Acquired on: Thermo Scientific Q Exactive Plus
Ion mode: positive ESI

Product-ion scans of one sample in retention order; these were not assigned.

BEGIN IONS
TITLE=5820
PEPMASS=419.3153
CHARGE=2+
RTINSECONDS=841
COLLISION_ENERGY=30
59.050 22
71.086 74
73.029 19
85.101 71
87.044 21
89.060 100
133.086 64
177.112 24
332.211 29
622.401 19
END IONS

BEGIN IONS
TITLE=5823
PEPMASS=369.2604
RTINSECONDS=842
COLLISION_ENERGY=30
324.327 2
369.261 100
END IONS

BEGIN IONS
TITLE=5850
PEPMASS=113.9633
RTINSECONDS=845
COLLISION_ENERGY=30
59.892 22
60.240 20
62.332 22
71.868 27
75.542 28
89.933 27
97.421 100
97.428 55
END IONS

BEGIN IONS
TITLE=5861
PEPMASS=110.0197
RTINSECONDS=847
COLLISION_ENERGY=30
62.404 94
78.281 91
84.515 92
97.425 100
107.303 99
END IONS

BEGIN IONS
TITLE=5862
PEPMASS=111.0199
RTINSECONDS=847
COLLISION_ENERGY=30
53.814 15
63.401 14
67.650 14
68.347 100
80.274 15
97.423 72
105.045 17
END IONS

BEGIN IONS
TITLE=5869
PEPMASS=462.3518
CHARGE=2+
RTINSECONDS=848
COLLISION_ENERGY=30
85.101 10
87.044 18
89.060 22
115.075 13
117.091 100
165.091 16
175.133 47
204.154 11
233.174 27
291.217 11
END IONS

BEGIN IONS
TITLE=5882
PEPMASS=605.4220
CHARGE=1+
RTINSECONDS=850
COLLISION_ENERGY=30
59.050 1
605.422 100
END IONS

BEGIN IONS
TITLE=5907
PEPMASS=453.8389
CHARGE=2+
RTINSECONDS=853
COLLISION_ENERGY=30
71.086 33
85.101 39
87.044 53
89.060 52
108.086 30
117.091 100
133.086 38
175.133 60
233.175 34
437.347 39
END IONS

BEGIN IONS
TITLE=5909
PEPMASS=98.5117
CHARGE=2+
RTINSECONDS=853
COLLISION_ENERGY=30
56.943 32
57.935 100
70.066 16
72.937 67
79.055 14
81.070 28
90.948 35
113.964 21
116.972 19
160.453 13
END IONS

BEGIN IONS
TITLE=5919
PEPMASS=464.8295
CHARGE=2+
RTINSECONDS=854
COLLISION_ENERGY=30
81.031 59
117.091 100
165.091 28
175.133 34
186.123 56
233.174 26
389.251 28
621.416 43
679.458 56
737.501 35
END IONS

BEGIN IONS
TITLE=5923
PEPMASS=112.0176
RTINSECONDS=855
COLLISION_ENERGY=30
68.324 100
95.842 16
97.423 58
END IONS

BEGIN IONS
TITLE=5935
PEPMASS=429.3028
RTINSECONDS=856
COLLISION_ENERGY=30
429.197 1
429.222 1
429.318 100
429.440 1
END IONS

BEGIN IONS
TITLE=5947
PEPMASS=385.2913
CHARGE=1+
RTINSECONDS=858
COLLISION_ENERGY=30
385.188 1
385.292 100
385.396 1
END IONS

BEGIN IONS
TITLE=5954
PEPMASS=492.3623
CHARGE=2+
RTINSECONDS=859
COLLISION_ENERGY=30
71.086 75
85.101 85
87.044 28
89.060 100
117.091 18
133.086 59
141.163 13
177.112 19
710.452 38
768.494 22
END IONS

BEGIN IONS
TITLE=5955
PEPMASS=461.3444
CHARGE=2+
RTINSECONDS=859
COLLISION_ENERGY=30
87.044 25
97.065 19
99.080 11
101.096 7
115.075 100
117.091 42
157.122 10
165.091 10
175.133 23
233.175 14
END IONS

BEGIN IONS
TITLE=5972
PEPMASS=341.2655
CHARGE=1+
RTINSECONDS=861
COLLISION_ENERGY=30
341.180 1
341.266 100
341.353 1
END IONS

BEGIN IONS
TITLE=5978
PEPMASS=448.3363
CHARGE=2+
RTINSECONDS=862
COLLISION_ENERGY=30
71.086 78
85.101 84
87.044 23
89.060 100
117.091 13
133.086 51
177.112 17
605.373 18
622.400 31
680.440 16
END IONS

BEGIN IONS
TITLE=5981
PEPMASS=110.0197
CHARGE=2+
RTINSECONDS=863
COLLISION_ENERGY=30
68.276 100
68.280 40
70.909 23
73.585 19
97.427 45
112.819 21
END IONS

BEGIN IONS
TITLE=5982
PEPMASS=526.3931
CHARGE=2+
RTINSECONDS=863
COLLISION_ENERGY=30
73.029 52
85.101 66
89.060 44
133.086 27
141.163 11
177.112 10
205.107 10
283.175 21
311.170 11
526.393 100
END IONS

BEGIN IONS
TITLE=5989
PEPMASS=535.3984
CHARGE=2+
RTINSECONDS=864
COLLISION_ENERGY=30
87.044 21
89.060 15
97.423 10
99.080 13
101.059 28
115.075 32
117.091 100
175.133 50
233.174 32
291.217 10
END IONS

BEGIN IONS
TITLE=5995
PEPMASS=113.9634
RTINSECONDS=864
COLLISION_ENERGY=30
61.378 35
64.729 34
68.616 100
68.620 97
75.315 34
97.426 92
102.084 40
108.519 38
END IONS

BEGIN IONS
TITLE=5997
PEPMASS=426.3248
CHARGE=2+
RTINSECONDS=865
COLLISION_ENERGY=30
71.086 76
85.101 83
87.044 22
89.060 100
117.091 12
133.086 55
177.112 16
409.343 15
561.346 12
578.374 18
END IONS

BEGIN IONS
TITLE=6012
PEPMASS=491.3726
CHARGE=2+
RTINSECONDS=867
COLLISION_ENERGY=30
68.297 9
87.044 18
99.080 9
108.085 8
115.075 18
117.091 100
175.133 61
204.154 8
233.174 34
291.216 11
END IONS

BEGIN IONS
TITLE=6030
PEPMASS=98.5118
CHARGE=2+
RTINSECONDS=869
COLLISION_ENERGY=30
57.935 100
61.126 29
61.316 27
64.519 27
69.950 42
72.937 49
81.070 29
85.320 28
131.076 29
177.459 29
END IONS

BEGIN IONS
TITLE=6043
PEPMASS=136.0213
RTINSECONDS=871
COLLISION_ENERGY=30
81.181 13
97.421 37
97.428 29
107.036 13
136.021 100
END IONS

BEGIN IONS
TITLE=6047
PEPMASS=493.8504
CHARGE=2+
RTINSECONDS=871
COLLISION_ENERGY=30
81.031 39
117.091 100
175.133 39
186.124 49
215.145 34
389.250 24
621.419 29
679.459 58
737.500 63
795.541 37
END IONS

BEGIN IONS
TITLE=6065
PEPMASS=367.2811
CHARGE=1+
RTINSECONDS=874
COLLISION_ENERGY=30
50.039 1
59.050 1
367.281 100
END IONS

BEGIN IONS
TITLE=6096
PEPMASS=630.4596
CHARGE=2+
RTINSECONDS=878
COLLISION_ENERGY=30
87.044 31
89.060 34
101.060 20
115.075 46
117.091 100
133.086 28
175.133 50
233.175 26
630.463 13
894.637 13
END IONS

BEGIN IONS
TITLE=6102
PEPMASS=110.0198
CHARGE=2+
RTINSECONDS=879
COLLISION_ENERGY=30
68.355 100
83.310 17
83.563 15
97.427 33
117.887 17
120.416 16
125.991 17
134.832 14
184.242 14
220.479 15
END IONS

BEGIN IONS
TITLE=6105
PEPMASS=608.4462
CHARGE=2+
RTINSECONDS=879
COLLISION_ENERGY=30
87.044 23
89.060 24
101.060 16
115.075 36
117.091 100
133.086 13
175.133 52
233.175 26
850.605 12
908.654 13
END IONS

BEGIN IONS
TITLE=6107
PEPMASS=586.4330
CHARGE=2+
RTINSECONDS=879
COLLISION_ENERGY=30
87.044 26
89.060 22
101.060 25
115.075 31
117.091 100
133.086 16
175.133 48
233.175 30
864.626 11
922.660 12
END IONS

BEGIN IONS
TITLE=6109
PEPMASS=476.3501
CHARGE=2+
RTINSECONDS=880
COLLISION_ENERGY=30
87.044 100
99.080 9
101.096 5
108.086 7
115.075 19
117.091 46
157.122 7
175.133 21
233.175 14
291.217 5
END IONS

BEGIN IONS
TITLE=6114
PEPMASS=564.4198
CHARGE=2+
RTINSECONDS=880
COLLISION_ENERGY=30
87.044 15
89.060 16
99.080 9
101.059 19
115.075 23
117.091 100
175.133 51
233.175 34
291.215 10
820.598 10
END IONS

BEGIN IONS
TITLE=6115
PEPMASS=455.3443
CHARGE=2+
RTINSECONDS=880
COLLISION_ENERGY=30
68.278 22
71.086 79
85.101 85
87.044 23
89.060 100
97.425 26
133.086 57
141.163 15
257.167 14
636.412 20
END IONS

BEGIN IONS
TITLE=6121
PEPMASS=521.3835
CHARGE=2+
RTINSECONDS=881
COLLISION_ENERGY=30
85.101 80
87.044 29
89.060 100
97.423 19
100.112 20
117.091 44
133.086 54
177.112 18
710.451 31
768.497 29
END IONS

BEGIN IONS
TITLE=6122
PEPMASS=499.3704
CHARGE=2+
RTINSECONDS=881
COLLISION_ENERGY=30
71.086 65
85.101 95
87.044 41
89.060 100
117.091 23
133.086 58
141.163 11
177.112 13
666.426 27
724.466 23
END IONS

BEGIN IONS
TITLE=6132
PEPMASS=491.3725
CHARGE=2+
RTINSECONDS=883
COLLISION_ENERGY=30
85.101 20
87.044 52
89.060 22
99.080 22
108.086 21
115.075 71
117.091 100
175.133 61
204.153 19
233.174 33
END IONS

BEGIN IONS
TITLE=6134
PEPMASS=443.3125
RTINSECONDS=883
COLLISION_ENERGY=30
443.207 1
443.334 100
END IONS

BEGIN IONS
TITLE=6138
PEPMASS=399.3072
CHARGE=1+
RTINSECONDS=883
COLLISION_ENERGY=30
399.198 1
399.225 1
399.308 100
399.415 1
END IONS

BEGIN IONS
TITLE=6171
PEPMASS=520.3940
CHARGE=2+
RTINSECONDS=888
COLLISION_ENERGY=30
87.044 16
99.080 9
108.086 9
115.075 24
117.091 100
175.133 59
204.153 12
233.174 43
291.216 18
349.259 9
END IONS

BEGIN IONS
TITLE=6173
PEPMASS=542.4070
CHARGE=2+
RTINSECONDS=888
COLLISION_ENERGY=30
85.101 9
87.044 26
89.060 18
99.080 15
115.075 31
117.091 100
157.122 11
175.132 48
233.175 31
291.216 13
END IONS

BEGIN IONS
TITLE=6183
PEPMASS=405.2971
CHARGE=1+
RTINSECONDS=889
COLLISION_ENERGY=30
71.005 1
71.009 1
153.125 1
405.297 100
END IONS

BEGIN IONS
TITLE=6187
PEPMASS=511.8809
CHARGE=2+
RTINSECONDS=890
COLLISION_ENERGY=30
85.101 20
87.044 44
89.060 22
101.059 19
108.086 18
115.075 32
117.091 100
133.086 15
175.133 60
233.174 36
END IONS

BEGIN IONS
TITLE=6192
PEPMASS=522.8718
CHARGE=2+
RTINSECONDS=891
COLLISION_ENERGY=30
81.031 29
117.091 100
175.133 51
186.123 60
244.165 29
389.250 27
679.460 30
737.501 62
795.544 55
853.584 34
END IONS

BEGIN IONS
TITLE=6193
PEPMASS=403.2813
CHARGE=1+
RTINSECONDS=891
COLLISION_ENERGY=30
109.101 2
125.021 2
358.304 2
403.280 100
END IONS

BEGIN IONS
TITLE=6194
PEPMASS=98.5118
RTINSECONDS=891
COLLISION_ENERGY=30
57.935 82
60.069 63
81.070 100
END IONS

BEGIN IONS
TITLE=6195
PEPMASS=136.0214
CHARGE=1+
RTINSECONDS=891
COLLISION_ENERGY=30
60.158 26
60.267 27
71.684 26
136.021 100
END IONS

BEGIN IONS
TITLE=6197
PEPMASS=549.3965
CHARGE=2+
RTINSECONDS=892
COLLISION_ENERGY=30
87.044 100
89.060 6
97.422 5
101.059 3
115.075 10
117.091 19
157.122 4
175.132 10
203.128 6
233.175 6
END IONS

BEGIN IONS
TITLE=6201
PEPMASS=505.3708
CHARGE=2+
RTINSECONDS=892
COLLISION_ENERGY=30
87.044 100
99.081 12
101.060 89
115.075 22
117.091 97
175.132 45
233.175 30
291.217 11
702.489 8
760.541 9
END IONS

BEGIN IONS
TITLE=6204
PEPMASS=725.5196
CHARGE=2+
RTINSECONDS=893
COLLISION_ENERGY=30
101.060 25
110.036 21
115.075 59
117.091 100
119.085 32
133.086 45
175.133 57
193.049 26
233.175 28
725.519 26
END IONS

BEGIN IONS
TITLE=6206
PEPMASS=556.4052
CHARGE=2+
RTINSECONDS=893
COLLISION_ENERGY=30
87.044 49
89.060 27
115.075 57
117.091 100
131.070 41
133.086 18
175.133 61
233.174 32
283.263 96
300.290 68
END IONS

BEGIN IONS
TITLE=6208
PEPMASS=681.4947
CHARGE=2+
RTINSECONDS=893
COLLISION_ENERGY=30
101.060 16
110.036 12
115.075 35
117.091 87
119.085 100
133.086 28
175.133 50
233.175 26
664.458 20
1054.748 12
END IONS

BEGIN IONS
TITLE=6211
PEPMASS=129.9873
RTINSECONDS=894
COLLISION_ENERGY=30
58.966 83
75.947 99
83.379 79
85.643 100
97.426 91
END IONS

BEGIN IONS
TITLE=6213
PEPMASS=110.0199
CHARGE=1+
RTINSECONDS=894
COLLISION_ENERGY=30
68.259 100
97.424 69
100.846 15
END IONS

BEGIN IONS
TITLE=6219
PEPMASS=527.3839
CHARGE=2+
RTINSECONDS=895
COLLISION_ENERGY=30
85.101 10
87.044 100
89.060 15
97.426 11
115.075 10
117.091 20
175.132 11
203.127 7
233.174 9
510.407 7
END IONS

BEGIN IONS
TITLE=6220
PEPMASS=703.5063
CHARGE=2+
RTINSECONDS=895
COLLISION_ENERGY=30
99.080 15
101.060 20
110.036 23
115.075 65
117.091 100
133.086 52
175.133 59
184.073 29
193.049 21
233.175 28
END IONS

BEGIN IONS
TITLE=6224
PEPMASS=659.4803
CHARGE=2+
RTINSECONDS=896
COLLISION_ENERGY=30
99.080 16
101.060 13
115.075 48
117.091 100
133.086 30
157.122 13
175.133 53
233.175 29
952.675 14
1010.716 10
END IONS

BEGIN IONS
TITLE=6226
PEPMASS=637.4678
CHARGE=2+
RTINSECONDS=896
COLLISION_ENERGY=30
89.060 27
101.059 19
110.036 10
115.075 37
117.091 100
133.086 16
175.133 48
233.174 27
908.639 10
966.685 10
END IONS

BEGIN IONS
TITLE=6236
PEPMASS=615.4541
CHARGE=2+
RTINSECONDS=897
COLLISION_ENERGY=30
87.044 24
89.060 19
101.060 24
115.075 33
117.091 100
133.085 17
175.133 56
233.174 29
291.216 11
922.656 12
END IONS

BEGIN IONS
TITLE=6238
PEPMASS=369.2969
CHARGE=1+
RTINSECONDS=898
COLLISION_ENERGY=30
68.173 1
369.297 100
END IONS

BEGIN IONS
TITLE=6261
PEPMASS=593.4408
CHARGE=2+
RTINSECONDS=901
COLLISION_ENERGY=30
87.044 18
89.060 14
99.080 11
101.059 12
115.075 31
117.091 100
157.122 9
175.133 43
233.175 28
878.634 7
END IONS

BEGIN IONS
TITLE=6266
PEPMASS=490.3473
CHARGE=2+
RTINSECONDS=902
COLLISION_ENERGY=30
87.044 100
97.420 4
97.427 6
99.080 4
115.075 11
117.091 11
157.122 4
175.132 6
203.128 8
233.174 5
END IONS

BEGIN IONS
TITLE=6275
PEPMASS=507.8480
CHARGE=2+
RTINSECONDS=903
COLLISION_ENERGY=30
81.031 25
87.044 100
115.075 19
117.091 22
175.133 13
186.123 13
200.122 14
389.250 10
679.457 10
737.499 10
END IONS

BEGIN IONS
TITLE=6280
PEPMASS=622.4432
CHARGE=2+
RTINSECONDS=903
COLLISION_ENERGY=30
87.044 100
89.060 15
99.080 7
101.060 13
110.036 6
115.075 12
117.091 29
133.085 13
175.132 15
233.176 10
END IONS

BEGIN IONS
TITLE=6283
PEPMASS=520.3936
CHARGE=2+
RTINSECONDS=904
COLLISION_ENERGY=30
87.044 67
99.080 28
101.096 19
108.085 28
115.075 67
117.091 100
175.132 80
204.153 20
233.174 50
291.216 19
END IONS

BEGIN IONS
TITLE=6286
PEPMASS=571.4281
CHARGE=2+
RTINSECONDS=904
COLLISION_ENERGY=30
87.044 35
89.060 12
99.080 11
101.060 14
115.075 34
117.091 100
133.086 11
175.132 47
233.174 24
291.216 12
END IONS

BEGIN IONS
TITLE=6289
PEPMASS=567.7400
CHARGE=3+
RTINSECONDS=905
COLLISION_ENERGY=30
117.091 55
133.086 100
157.122 14
175.133 54
177.111 36
221.138 13
233.174 40
264.266 14
547.333 14
738.485 14
END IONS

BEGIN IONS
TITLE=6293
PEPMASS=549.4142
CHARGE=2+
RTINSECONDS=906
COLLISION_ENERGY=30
87.044 24
97.425 12
101.060 35
115.075 34
117.091 100
175.132 60
204.153 10
233.175 44
291.216 13
349.258 12
END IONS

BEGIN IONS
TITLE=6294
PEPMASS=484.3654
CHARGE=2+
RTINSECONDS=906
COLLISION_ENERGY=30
71.086 80
85.101 100
87.044 24
89.060 80
117.091 29
133.086 48
141.164 20
177.112 23
636.412 29
694.452 24
END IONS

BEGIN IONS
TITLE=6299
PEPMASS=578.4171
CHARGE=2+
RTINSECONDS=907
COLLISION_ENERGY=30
87.044 100
89.059 6
99.080 5
101.059 7
115.075 13
117.091 22
175.133 12
203.127 6
233.175 8
300.288 10
END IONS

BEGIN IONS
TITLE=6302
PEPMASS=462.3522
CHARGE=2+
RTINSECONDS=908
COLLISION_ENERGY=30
71.086 98
85.101 88
87.044 25
89.060 100
99.117 14
117.091 31
133.086 59
177.112 14
592.388 26
650.430 19
END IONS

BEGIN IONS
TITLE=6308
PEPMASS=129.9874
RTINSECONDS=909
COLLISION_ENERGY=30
51.016 26
60.404 25
63.990 23
68.267 100
68.271 94
96.169 22
97.422 59
100.477 25
END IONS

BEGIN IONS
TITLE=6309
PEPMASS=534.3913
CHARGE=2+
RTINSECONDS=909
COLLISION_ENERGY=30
87.044 41
97.423 8
99.080 5
101.060 100
101.096 5
115.075 13
117.091 39
175.133 21
233.175 13
760.539 6
END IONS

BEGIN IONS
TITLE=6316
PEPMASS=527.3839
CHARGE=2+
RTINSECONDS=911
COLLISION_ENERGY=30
87.044 49
89.060 42
97.420 30
97.426 50
101.059 42
115.075 75
117.090 100
175.133 65
233.175 41
262.195 26
END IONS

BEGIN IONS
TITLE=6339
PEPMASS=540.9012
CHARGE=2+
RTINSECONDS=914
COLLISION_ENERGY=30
85.101 13
87.044 50
89.060 26
99.080 16
108.085 26
115.075 48
117.091 100
133.086 18
175.133 55
233.175 33
END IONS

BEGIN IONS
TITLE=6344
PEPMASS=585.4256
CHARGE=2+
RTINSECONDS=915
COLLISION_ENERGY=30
87.044 27
99.080 19
101.096 12
115.075 47
117.091 100
131.070 25
157.122 12
175.133 47
233.175 32
291.216 13
END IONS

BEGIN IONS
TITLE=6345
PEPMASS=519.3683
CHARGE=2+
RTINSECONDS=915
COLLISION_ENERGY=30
87.044 100
101.096 4
115.075 9
117.091 14
157.122 6
175.132 6
203.128 8
233.175 3
279.180 3
760.544 3
END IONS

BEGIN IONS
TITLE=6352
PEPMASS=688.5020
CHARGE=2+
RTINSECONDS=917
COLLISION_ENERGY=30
97.065 14
97.424 12
99.080 15
110.036 15
115.075 48
117.091 100
133.085 43
175.132 49
177.112 12
233.174 29
END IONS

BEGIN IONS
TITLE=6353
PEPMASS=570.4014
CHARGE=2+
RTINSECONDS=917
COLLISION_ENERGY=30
87.044 100
89.060 20
99.080 13
115.075 29
117.091 53
131.070 22
133.085 17
175.132 36
233.173 26
371.225 14
END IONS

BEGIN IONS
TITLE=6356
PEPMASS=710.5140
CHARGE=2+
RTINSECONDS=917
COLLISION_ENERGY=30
110.036 17
115.075 54
117.091 100
133.085 33
175.133 51
233.174 33
553.333 15
665.465 28
710.521 55
1112.783 15
END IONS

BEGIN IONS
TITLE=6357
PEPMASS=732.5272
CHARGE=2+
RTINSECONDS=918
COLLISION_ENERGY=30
101.059 18
110.036 19
115.075 60
117.091 100
133.086 53
157.122 18
175.133 60
177.111 16
193.049 23
233.175 34
END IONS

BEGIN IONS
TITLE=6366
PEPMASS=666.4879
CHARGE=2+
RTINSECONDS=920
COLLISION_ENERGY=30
97.064 13
97.426 20
99.080 13
101.096 10
115.075 40
117.091 100
133.085 12
175.133 47
233.175 28
666.486 12
END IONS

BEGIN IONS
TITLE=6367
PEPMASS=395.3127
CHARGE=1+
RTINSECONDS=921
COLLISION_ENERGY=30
57.070 1
89.060 2
235.874 1
303.153 1
362.296 2
395.313 100
END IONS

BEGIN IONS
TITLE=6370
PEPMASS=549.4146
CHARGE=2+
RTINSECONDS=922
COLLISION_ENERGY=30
87.044 56
99.080 20
108.085 27
115.075 50
117.091 100
157.122 19
175.133 59
204.153 17
233.174 50
291.217 20
END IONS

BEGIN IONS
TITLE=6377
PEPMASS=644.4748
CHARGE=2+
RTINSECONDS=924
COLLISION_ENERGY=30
89.060 23
97.065 15
97.425 22
99.080 18
115.075 60
117.091 100
133.086 25
157.122 14
175.133 53
233.174 23
END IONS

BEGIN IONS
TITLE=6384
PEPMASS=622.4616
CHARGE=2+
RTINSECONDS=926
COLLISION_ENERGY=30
87.044 42
89.060 21
97.426 24
99.080 13
101.096 14
115.075 67
117.091 100
175.133 64
233.175 41
291.216 14
END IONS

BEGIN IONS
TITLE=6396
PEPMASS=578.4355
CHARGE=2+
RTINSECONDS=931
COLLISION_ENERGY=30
87.044 43
97.065 13
97.424 38
99.080 16
108.085 14
115.075 56
117.091 100
175.132 56
233.174 41
407.302 14
END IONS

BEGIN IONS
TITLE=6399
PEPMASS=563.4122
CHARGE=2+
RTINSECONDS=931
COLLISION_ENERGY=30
87.044 100
97.065 8
99.080 8
101.059 13
115.075 43
117.091 48
157.122 9
175.133 35
233.174 20
291.216 9
END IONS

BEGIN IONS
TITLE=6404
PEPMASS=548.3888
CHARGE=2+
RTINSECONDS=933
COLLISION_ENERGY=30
87.044 100
97.422 6
101.096 6
115.076 12
117.091 15
157.122 6
175.132 8
203.127 7
233.175 8
548.390 6
END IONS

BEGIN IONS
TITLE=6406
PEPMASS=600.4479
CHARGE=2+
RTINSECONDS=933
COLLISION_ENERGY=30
87.044 59
99.080 17
115.075 61
117.091 100
157.122 15
175.133 58
204.155 13
233.174 43
291.216 16
349.256 13
END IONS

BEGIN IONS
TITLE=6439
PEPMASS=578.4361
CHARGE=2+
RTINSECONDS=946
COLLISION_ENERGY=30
87.044 68
99.080 24
115.075 44
117.091 100
157.122 24
175.133 75
204.153 32
233.174 58
262.196 23
291.217 22
END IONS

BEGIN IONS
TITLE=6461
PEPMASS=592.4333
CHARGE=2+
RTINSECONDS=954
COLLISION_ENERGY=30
87.044 100
97.422 10
99.080 9
101.096 9
115.075 38
117.091 51
157.123 13
159.138 8
175.133 22
233.175 14
END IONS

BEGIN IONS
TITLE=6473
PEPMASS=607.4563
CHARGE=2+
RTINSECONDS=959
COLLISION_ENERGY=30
87.044 28
97.427 27
99.080 15
101.096 16
115.075 67
117.091 100
157.122 16
175.133 76
233.175 49
291.216 17
END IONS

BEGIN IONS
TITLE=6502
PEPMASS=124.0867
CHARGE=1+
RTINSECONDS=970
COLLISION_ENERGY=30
73.904 84
80.793 86
92.489 100
95.188 90
108.879 84
END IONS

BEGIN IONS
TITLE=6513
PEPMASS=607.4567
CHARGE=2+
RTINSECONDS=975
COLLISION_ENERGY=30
87.044 94
97.422 25
108.086 27
115.075 53
117.091 100
157.122 27
175.133 97
233.175 77
241.688 20
291.216 23
END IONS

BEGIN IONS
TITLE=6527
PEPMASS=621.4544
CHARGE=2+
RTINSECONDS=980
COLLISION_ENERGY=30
87.044 100
97.423 20
99.080 7
101.096 7
115.075 21
117.091 42
157.122 9
175.133 29
233.175 9
284.704 7
END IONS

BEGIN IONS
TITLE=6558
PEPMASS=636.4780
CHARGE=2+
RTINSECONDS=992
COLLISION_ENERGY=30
97.425 52
99.080 24
115.075 49
117.091 100
157.122 28
175.132 62
233.175 56
241.689 14
262.196 15
291.217 29
END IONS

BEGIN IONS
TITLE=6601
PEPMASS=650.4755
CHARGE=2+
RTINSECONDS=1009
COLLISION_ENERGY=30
97.424 79
115.075 94
117.091 100
157.122 48
175.132 93
233.175 79
255.685 31
262.196 26
270.709 32
395.264 26
END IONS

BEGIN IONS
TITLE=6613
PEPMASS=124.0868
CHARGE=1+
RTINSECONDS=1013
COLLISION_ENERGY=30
60.446 100
61.805 96
END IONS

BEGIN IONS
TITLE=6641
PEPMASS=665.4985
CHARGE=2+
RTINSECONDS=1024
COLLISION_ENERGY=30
97.423 32
99.080 19
115.075 38
117.091 100
175.133 64
233.175 55
241.688 21
291.216 34
349.258 23
407.300 23
END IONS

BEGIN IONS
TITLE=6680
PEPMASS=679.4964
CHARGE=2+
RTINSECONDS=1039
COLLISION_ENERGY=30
97.427 18
99.080 27
101.096 14
115.075 68
117.091 100
133.085 19
157.122 36
175.133 52
233.175 29
284.706 12
END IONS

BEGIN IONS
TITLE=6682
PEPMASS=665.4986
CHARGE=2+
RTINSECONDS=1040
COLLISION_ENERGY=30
99.080 23
115.075 57
117.091 100
157.122 26
175.133 74
233.174 45
241.688 17
262.195 20
291.215 24
407.300 17
END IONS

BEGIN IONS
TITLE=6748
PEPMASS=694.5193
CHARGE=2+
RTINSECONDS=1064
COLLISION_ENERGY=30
97.426 17
108.085 18
115.075 48
117.091 100
157.122 25
175.132 72
233.175 62
241.688 17
262.196 17
291.216 17
END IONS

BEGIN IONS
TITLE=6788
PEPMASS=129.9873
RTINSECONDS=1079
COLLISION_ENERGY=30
50.827 92
56.755 83
62.040 90
78.757 83
80.743 86
96.654 100
END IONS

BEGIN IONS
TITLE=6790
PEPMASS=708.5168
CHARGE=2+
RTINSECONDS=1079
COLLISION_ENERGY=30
99.080 23
110.036 14
115.075 66
117.091 100
133.086 24
157.122 42
175.133 75
233.174 50
291.216 19
708.521 19
END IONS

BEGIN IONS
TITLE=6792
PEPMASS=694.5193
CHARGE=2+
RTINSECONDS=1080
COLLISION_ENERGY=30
99.080 19
115.075 58
117.091 100
133.086 20
157.122 31
175.133 70
233.175 56
262.194 17
291.217 24
407.301 15
END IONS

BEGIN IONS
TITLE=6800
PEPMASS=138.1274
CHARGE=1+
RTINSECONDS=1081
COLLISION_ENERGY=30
121.101 41
138.127 100
END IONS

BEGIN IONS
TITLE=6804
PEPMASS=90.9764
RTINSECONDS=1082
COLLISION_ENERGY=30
60.850 88
71.444 95
75.359 88
84.185 93
87.996 100
END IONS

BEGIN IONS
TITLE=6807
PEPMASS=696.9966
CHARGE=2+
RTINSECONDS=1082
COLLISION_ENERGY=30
115.075 37
117.091 100
133.086 38
175.133 49
186.123 42
215.145 34
233.174 35
273.187 35
389.249 32
447.291 38
END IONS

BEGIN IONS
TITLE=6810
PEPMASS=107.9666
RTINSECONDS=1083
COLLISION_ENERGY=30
53.462 43
61.867 49
69.465 100
69.469 84
97.422 63
END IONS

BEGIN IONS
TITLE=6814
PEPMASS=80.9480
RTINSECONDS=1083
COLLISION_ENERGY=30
54.034 2
56.965 21
80.948 100
END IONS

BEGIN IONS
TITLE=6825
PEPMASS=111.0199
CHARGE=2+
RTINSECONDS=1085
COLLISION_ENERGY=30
52.860 97
60.228 99
75.363 92
101.267 94
103.603 100
131.735 98
141.093 94
157.542 94
176.291 96
214.074 92
END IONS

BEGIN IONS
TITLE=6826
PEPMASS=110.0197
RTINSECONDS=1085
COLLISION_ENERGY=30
88.526 82
92.717 100
END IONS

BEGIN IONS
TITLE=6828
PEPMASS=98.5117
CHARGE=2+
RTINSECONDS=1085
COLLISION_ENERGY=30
56.943 16
57.935 100
72.937 36
81.070 13
88.004 5
90.947 12
113.964 11
115.964 7
116.972 16
131.974 8
END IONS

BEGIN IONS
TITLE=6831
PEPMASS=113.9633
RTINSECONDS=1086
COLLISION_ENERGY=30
70.421 100
76.256 76
77.276 69
102.968 71
END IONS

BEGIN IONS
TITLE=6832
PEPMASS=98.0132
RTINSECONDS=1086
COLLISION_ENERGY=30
55.935 10
56.943 32
57.935 100
70.065 4
70.992 4
72.937 64
79.054 5
81.070 10
87.003 6
90.948 17
END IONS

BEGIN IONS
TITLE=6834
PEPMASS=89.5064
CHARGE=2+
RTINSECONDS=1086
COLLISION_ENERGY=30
72.937 27
87.004 54
96.009 11
97.009 8
98.512 19
108.958 9
113.963 100
115.964 17
131.974 55
154.990 19
END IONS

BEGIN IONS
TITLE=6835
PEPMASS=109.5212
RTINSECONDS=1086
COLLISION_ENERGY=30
53.075 100
95.612 99
103.057 99
END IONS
